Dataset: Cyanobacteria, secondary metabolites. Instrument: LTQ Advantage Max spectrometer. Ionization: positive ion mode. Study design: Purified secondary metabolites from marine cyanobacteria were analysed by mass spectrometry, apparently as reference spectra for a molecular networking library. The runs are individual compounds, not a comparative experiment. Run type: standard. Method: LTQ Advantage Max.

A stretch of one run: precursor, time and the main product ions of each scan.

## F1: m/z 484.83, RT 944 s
ProductMz	RelativeIntensity [%]
294.973	2
300.136	2
313.199	2
320.211	2
322.282	7
328.374	3
364.001	2
371.044	2
376.316	100
397.701	2
406.207	2
410.168	2
411.017	5
412.729	2
422.095	1
425.813	3
434.313	4
438.353	1
439.330	2
446.308	3
447.290	11
448.264	15
449.239	19
452.074	12
453.153	8
461.741	2
466.215	9
468.770	5

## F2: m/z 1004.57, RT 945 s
ProductMz	RelativeIntensity [%]
521.538	2
675.559	2
692.269	3
840.542	3
841.257	3
873.397	6
874.540	2
886.169	5
887.306	17
888.412	2
891.523	2
905.378	2
928.201	2
960.353	4
966.585	7
967.653	10
968.677	13
969.688	3
970.386	3
971.510	21
972.464	100
973.443	39
974.310	3
976.000	2
985.805	4
986.574	13
987.587	7
988.722	2

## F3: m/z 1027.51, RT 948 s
ProductMz	RelativeIntensity [%]
625.355	3
652.414	6
734.474	9
735.608	4
748.513	17
749.581	6
820.551	12
821.565	3
895.103	4
909.367	4
950.459	3
956.414	7
957.395	4
958.423	10
959.423	5
976.376	4
982.311	3
988.434	36
989.634	30
990.488	65
991.411	24
992.398	7
993.765	9
994.391	100
995.386	55
996.319	19
1008.481	5
1009.463	4

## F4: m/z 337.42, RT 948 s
ProductMz	RelativeIntensity [%]
126.995	100
128.020	2
129.015	32
139.146	1
158.984	1
251.036	2
305.796	1
319.119	16
321.125	3
333.350	1

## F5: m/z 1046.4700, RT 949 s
ProductMz	RelativeIntensity [%]
793.728	1
891.221	2
892.334	3
893.323	7
894.444	2
909.246	2
910.261	2
911.328	2
928.270	8
929.254	14
930.261	5
946.483	4
947.351	4
948.241	2
972.371	4
973.387	6
974.426	2
991.396	1
992.354	2
1008.402	41
1009.425	90
1010.383	100
1011.399	44
1013.116	2
1014.334	3
1027.302	4
1028.290	7
1029.473	2

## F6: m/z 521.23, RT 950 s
ProductMz	RelativeIntensity [%]
184.057	1
375.877	1
382.812	1
418.878	8
446.296	3
447.127	3
455.327	4
456.137	2
462.365	6
463.364	3
471.079	1
472.400	1
482.691	3
483.543	6
485.126	2
489.859	1
495.781	6
496.588	5
498.945	11
499.757	3
502.538	2
503.170	1
504.818	100
505.682	45
506.348	2
511.868	13
512.747	9

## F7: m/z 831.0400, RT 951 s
ProductMz	RelativeIntensity [%]
365.144	17
431.475	22
435.309	24
469.551	34
481.335	28
483.366	29
506.018	31
522.853	29
529.625	19
531.255	28
550.400	28
561.538	22
591.401	28
661.119	20
682.442	100
683.417	54
684.390	21
707.755	41
711.577	19
713.351	20
756.632	22
770.475	25
781.028	21
794.280	74
798.217	30
798.881	39
799.543	42
813.329	82

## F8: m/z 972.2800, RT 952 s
ProductMz	RelativeIntensity [%]
329.155	11
330.976	7
382.213	6
454.036	100
455.146	35
456.106	53
570.855	16
572.067	19
573.023	40
728.048	8
729.142	13
730.200	30
753.200	10
754.385	26
755.350	39
771.248	20
772.257	55
773.097	100
790.394	9
791.203	11
854.299	8
934.363	8
934.990	11
936.218	16
939.538	59
940.684	24
952.973	21
954.118	41

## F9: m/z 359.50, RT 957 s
ProductMz	RelativeIntensity [%]
126.062	4
185.044	30
191.201	9
206.827	4
217.208	5
222.194	6
229.877	7
231.030	3
240.871	4
243.158	2
248.753	8
252.788	4
274.097	3
286.228	4
290.173	8
294.169	4
296.037	4
297.849	3
300.974	2
303.167	11
324.289	2
327.402	11
328.101	8
335.117	2
340.183	11
341.347	100
342.417	6

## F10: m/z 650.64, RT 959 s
ProductMz	RelativeIntensity [%]
374.921	15
395.147	11
404.453	12
417.255	13
457.814	12
470.159	11
500.149	21
543.468	17
551.597	11
556.938	8
558.855	11
560.373	12
565.125	18
577.132	12
577.991	10
581.469	12
585.785	8
586.626	8
603.888	25
612.367	13
614.244	41
615.397	100
618.515	20
621.485	18
630.607	18
632.318	63
633.278	21
635.429	52

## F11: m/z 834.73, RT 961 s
ProductMz	RelativeIntensity [%]
313.228	5
370.244	43
371.363	7
374.302	5
380.324	4
459.276	18
460.358	5
483.326	100
484.325	23
487.212	2
493.344	19
494.340	3
509.419	3
516.338	12
517.443	4
544.240	12
545.299	3
607.420	42
608.497	11
617.463	3
705.560	4
720.471	30
721.421	11
730.382	2
748.510	16
749.583	7
816.548	5
817.598	3

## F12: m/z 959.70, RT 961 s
ProductMz	RelativeIntensity [%]
368.385	10
447.737	11
499.976	30
525.757	12
650.957	27
677.324	18
681.021	11
695.415	13
710.037	16
738.327	15
745.575	14
749.532	12
766.259	12
773.371	13
823.043	13
842.303	100
851.558	17
854.041	12
859.170	12
860.603	39
871.349	17
889.187	29
897.591	25
921.661	49
924.048	31
927.528	42
939.512	27
941.739	33
